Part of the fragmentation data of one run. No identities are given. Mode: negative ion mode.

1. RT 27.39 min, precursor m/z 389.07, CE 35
masses = [129.06,146.92,173.04,190.98,241.25,260.12,265.30,273.25,291.30,299.17,300.39,301.34,343.21,345.32,350.90,353.17,354.10,370.27,371.15]
heights = [91,51,107,999,55,31,43,41,101,43,31,50,570,41,40,101,68,103,428]

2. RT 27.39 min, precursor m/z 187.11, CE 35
masses = [129.97,143.03]
heights = [999,419]

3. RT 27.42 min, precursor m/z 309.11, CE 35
masses = [127.99,180.03,271.13,273.08,279.03,291.13]
heights = [999,78,81,87,59,970]

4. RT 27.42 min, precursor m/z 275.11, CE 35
masses = [146.06,153.98,164.09,190.04,208.11,217.10,241.20,257.00]
heights = [56,999,67,34,160,372,45,57]

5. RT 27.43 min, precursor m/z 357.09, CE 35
masses = [115.09,128.12,145.11,146.04,166.01,209.10,210.11,219.27,223.25,226.13,227.27,231.73,240.17,245.28,259.19,261.18,266.93,280.16,289.07,297.23,310.94,312.14,313.16,314.25,318.96,320.94,339.08,340.17]
heights = [57,142,38,608,42,128,152,47,42,44,72,37,65,135,107,139,150,248,76,122,99,94,66,92,129,140,999,234]

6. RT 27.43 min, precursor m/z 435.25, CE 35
masses = [187.10,217.14,271.32,315.03,316.36,345.22,354.22,389.19,391.16,399.09,401.27,417.22]
heights = [166,999,43,38,45,69,161,90,64,69,122,674]

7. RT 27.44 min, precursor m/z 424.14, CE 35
masses = [291.25,388.25,406.16]
heights = [60,110,999]

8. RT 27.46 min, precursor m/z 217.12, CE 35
masses = [187.07]
heights = [999]

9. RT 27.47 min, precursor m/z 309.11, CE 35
masses = [127.97,180.05,271.04,278.90,291.10]
heights = [926,56,33,42,999]

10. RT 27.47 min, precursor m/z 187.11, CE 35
masses = [130.01,143.01]
heights = [999,341]

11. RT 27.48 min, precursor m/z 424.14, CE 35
masses = [291.20,388.17,389.20,406.14]
heights = [141,140,75,999]

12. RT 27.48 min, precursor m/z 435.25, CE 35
masses = [187.13,217.18,225.15,227.13,297.31,300.26,315.13,331.28,333.97,339.12,344.84,354.34,357.48,371.25,385.20,389.01,391.42,392.24,397.35,417.30]
heights = [203,999,43,35,32,57,119,35,51,51,165,120,58,42,69,47,109,73,63,798]

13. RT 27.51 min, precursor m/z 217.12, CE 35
masses = [187.10]
heights = [999]

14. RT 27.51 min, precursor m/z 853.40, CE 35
masses = [563.18,662.52,706.32,716.53,734.50,752.56,773.46,791.55,809.50,817.46,835.43]
heights = [33,192,290,67,50,139,104,499,372,165,999]

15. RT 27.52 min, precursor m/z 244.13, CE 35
masses = [112.88,129.96,210.03,226.26,227.11]
heights = [224,522,103,55,999]

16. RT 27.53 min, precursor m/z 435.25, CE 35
masses = [187.02,217.09,264.23,324.14,345.04,354.22,371.13,389.14,398.77,417.21,426.32]
heights = [48,753,36,61,66,139,33,109,51,999,64]

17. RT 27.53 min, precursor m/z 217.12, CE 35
masses = [87.96,187.10,188.05]
heights = [262,264,999]

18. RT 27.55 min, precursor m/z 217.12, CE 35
masses = [187.06]
heights = [999]

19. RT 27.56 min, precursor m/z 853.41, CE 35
masses = [662.48,706.31,716.60,734.37,752.45,773.51,791.46,809.42,817.60,831.59,835.44,837.50]
heights = [157,192,35,147,65,82,226,254,180,34,999,54]

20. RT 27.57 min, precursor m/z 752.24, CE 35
masses = [501.08,569.44,670.13,688.39,704.27,716.30,722.49,734.32]
heights = [40,50,68,78,48,78,52,999]

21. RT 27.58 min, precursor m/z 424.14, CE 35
masses = [291.08,388.27,406.13]
heights = [74,178,999]

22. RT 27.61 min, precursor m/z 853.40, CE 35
masses = [563.68,662.49,706.49,716.57,734.39,743.88,752.36,773.51,791.52,809.41,817.42,830.07,831.48,835.49,837.64]
heights = [34,116,464,41,95,37,80,43,252,312,117,34,169,999,134]

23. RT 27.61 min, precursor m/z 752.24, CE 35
masses = [458.27,569.34,670.38,685.47,688.39,716.06,722.32,733.74,734.38]
heights = [37,34,105,41,88,42,58,168,999]

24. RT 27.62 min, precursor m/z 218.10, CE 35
masses = [87.99,146.05,187.08,188.09]
heights = [593,45,999,956]

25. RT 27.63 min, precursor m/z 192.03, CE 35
masses = [114.06,158.04]
heights = [700,999]

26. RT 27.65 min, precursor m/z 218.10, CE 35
masses = [87.85,146.00,187.07,188.14]
heights = [903,132,999,921]

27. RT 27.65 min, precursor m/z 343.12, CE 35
masses = [101.01,112.90,118.97,127.98,130.86,132.03,149.00,160.94,178.99,181.28,208.26,213.25,226.25,227.21,231.05,245.07,253.41,275.10,282.19,295.14,297.01,299.13,307.04,324.78,325.46]
heights = [52,203,76,33,107,38,38,138,999,39,44,34,55,155,67,33,32,132,39,40,81,50,390,40,88]

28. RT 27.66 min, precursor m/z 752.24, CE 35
masses = [356.39,510.55,670.26,688.34,704.33,716.41,734.36]
heights = [69,37,51,137,46,36,999]

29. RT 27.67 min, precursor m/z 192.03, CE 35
masses = [113.91,158.03]
heights = [717,999]

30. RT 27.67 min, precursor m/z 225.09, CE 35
masses = [181.11]
heights = [999]

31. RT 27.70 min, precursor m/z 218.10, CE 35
masses = [87.90,146.08,187.08,188.06]
heights = [999,114,575,495]

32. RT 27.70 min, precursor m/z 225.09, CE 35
masses = [181.03,207.08]
heights = [999,35]

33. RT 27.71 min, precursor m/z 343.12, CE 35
masses = [100.92,112.96,118.80,125.17,130.91,133.11,142.98,149.01,161.01,163.11,168.91,178.90,187.18,227.14,228.40,244.16,245.36,256.00,275.43,276.05,282.31,286.24,295.96,297.33,299.12,307.08,325.09]
heights = [32,222,75,61,44,54,301,54,169,116,44,999,87,51,48,49,48,47,45,48,50,41,143,81,122,371,217]

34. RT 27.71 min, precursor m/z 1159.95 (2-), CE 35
masses = [915.48,968.33,986.50,1051.81,1053.68,1067.57,1084.67,1093.41,1102.56,1108.85,1111.97,1117.52,1118.16,1118.81,1119.45,1122.73,1124.47,1126.45,1128.88,1132.57,1133.67,1134.45,1141.69,1142.47,1249.68,1332.23,1892.65,1967.77]
heights = [129,154,91,150,219,453,999,219,212,248,110,147,113,107,102,107,90,94,137,142,935,101,785,425,117,112,404,186]

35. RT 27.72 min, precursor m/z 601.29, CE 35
masses = [323.31,364.98,368.19,383.55,408.36,426.11,428.38,435.09,440.35,452.40,454.33,470.39,486.74,493.34,496.30,511.30,513.24,514.52,530.28,539.54,553.34,556.43,559.22,571.45,579.24,582.63,583.35,584.49]
heights = [160,59,49,43,91,53,105,37,256,84,629,494,40,42,439,64,60,480,41,130,122,39,108,850,154,104,999,243]

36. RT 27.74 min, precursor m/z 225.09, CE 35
masses = [181.03,207.01]
heights = [999,42]

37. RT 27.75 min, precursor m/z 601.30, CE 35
masses = [323.28,337.23,365.26,383.29,408.27,437.38,440.28,452.25,453.16,454.28,469.83,470.45,471.32,472.44,496.36,503.10,511.57,514.44,539.43,553.41,554.76,557.40,559.50,571.45,572.10,582.12,583.39,584.39]
heights = [414,73,79,72,377,43,92,87,71,716,166,441,53,47,567,51,44,576,207,52,46,66,164,729,79,112,999,144]

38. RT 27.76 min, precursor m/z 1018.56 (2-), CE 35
masses = [538.32,688.13,958.30,971.08,971.80,972.49,973.16,976.25,978.84,979.88,981.84,985.92,987.78,988.90,994.88,996.79,997.93,1000.87,1001.96,1003.78,1180.75,1406.74,1407.81]
heights = [33,44,60,39,31,101,93,71,40,100,160,45,999,119,430,938,71,250,36,295,87,99,59]

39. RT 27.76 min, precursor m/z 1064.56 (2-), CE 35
masses = [1046.40,1941.39,1986.54]
heights = [31,999,990]

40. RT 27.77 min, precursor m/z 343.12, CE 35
masses = [100.75,107.16,112.87,118.88,130.92,131.75,143.01,161.07,163.04,179.03,180.87,212.89,213.88,223.29,226.28,227.52,228.31,230.95,235.04,245.08,253.28,257.06,271.23,296.03,298.87,307.06,325.13,326.39]
heights = [41,51,184,54,50,68,199,294,44,999,111,76,71,85,62,57,52,41,47,101,89,65,45,75,75,638,69,51]

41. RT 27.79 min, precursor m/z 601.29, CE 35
masses = [241.15,323.39,362.64,365.31,383.38,408.44,440.31,452.26,454.26,470.32,472.60,479.22,488.55,496.37,510.81,514.39,526.30,527.53,529.13,539.39,541.40,553.43,554.47,559.46,571.29,582.49,583.39,584.35]
heights = [42,239,40,97,96,59,264,50,725,447,37,53,40,293,67,445,51,44,40,78,42,115,51,202,689,40,999,351]

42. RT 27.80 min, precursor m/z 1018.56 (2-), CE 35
masses = [538.46,582.28,612.39,867.42,887.90,958.68,960.64,966.73,971.36,972.84,974.03,978.83,980.36,981.76,987.87,988.63,994.69,996.46,997.09,997.95,1000.85,1001.64,1003.52,1004.19,1181.08,1406.74,1407.72,1963.55]
heights = [75,51,38,47,34,73,45,55,104,151,75,119,93,186,999,210,275,524,428,123,252,44,266,138,61,167,48,725]

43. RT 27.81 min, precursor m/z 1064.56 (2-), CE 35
masses = [658.50,691.17,736.66,861.66,868.85,877.37,932.58,964.38,966.39,975.11,1005.28,1013.85,1031.61,1034.27,1042.54,1043.46,1046.70,1047.42,1269.62,1849.69,1884.52,1902.96,1916.11,1922.83,1965.39,1971.61,1987.70,1992.36]
heights = [75,40,47,53,171,242,116,287,112,87,173,32,271,121,191,90,201,37,60,62,75,86,70,47,81,62,999,106]

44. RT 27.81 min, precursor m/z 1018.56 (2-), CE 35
masses = [538.41,550.48,568.35,678.99,710.47,876.21,909.16,920.46,939.21,949.18,951.82,958.77,972.69,978.86,980.04,981.35,985.89,987.60,988.48,991.90,994.63,996.64,1000.89,1001.57,1003.81,1406.80,1506.99,1984.70]
heights = [110,52,46,41,54,67,72,55,57,63,105,67,131,137,117,154,67,812,167,59,385,999,221,129,595,175,44,55]

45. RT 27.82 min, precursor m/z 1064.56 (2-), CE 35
masses = [561.56,677.40,718.42,899.92,974.19,983.40,1011.62,1032.91,1045.70,1046.65,1050.15,1821.76,1875.47,1879.46,1931.81,1961.89,1975.09,1977.91,1984.06,1986.00,1988.13]
heights = [39,93,119,230,254,246,54,57,108,506,73,35,51,36,31,44,46,50,86,999,60]

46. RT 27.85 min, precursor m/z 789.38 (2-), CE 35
masses = [383.25,468.25,512.37,513.44,514.83,530.22,531.48,547.23,563.89,632.25,666.50,675.32,676.05,684.53,728.54,731.29,741.03,749.98,758.76,762.90,770.41,771.68,780.44,820.74,821.53,1012.51,1030.54,1031.61]
heights = [55,119,743,82,72,232,49,51,51,42,55,341,46,240,43,61,110,38,195,76,79,946,56,54,53,94,999,352]

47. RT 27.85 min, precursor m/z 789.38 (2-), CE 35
masses = [363.19,438.34,468.22,469.37,512.30,513.37,530.35,531.25,566.63,641.05,644.72,675.35,676.15,684.40,685.05,731.53,753.37,759.31,760.10,762.53,767.81,771.74,820.50,1012.46,1030.55,1031.60,1032.60]
heights = [58,34,108,48,559,119,82,32,46,62,43,243,87,207,115,68,33,38,54,46,47,999,44,31,634,450,59]

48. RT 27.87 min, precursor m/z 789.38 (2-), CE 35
masses = [363.16,512.35,513.28,514.69,522.60,529.41,530.28,547.39,548.38,640.31,675.70,684.74,728.25,751.51,754.42,759.09,760.39,763.26,767.73,771.64,772.42,773.19,781.03,934.16,1013.57,1030.57,1031.56,1032.58]
heights = [94,527,345,61,65,116,120,99,78,66,986,487,175,107,67,71,117,66,366,664,988,98,90,71,270,617,999,180]

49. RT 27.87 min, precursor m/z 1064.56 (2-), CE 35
masses = [542.44,718.79,774.16,787.66,866.54,944.97,972.04,977.51,982.45,987.88,991.09,1020.41,1021.87,1024.79,1026.30,1034.81,1046.53,1231.21,1727.40,1870.77,1896.75,1913.79,1950.65,1956.02,1972.33,1978.13,1983.98]
heights = [39,73,51,45,162,51,38,33,50,114,197,73,157,63,66,78,999,124,83,40,37,47,171,74,76,79,42]

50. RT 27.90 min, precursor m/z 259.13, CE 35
masses = [128.06,130.06,241.13]
heights = [92,74,999]

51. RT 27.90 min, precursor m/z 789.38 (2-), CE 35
masses = [363.30,438.14,466.84,468.31,493.92,512.32,513.10,514.96,524.02,575.59,584.80,622.97,666.92,675.48,684.60,685.21,691.49,701.31,712.71,731.73,737.13,771.50,772.39,1012.36,1030.54,1031.50,1032.70,1128.74]
heights = [42,56,93,237,46,548,114,45,93,39,39,55,103,230,189,42,41,54,72,100,51,999,201,169,954,384,150,61]

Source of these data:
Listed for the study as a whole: food metagenome, blank sample
MS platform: LTQ-FT (Thermo Fisher Scientific)
This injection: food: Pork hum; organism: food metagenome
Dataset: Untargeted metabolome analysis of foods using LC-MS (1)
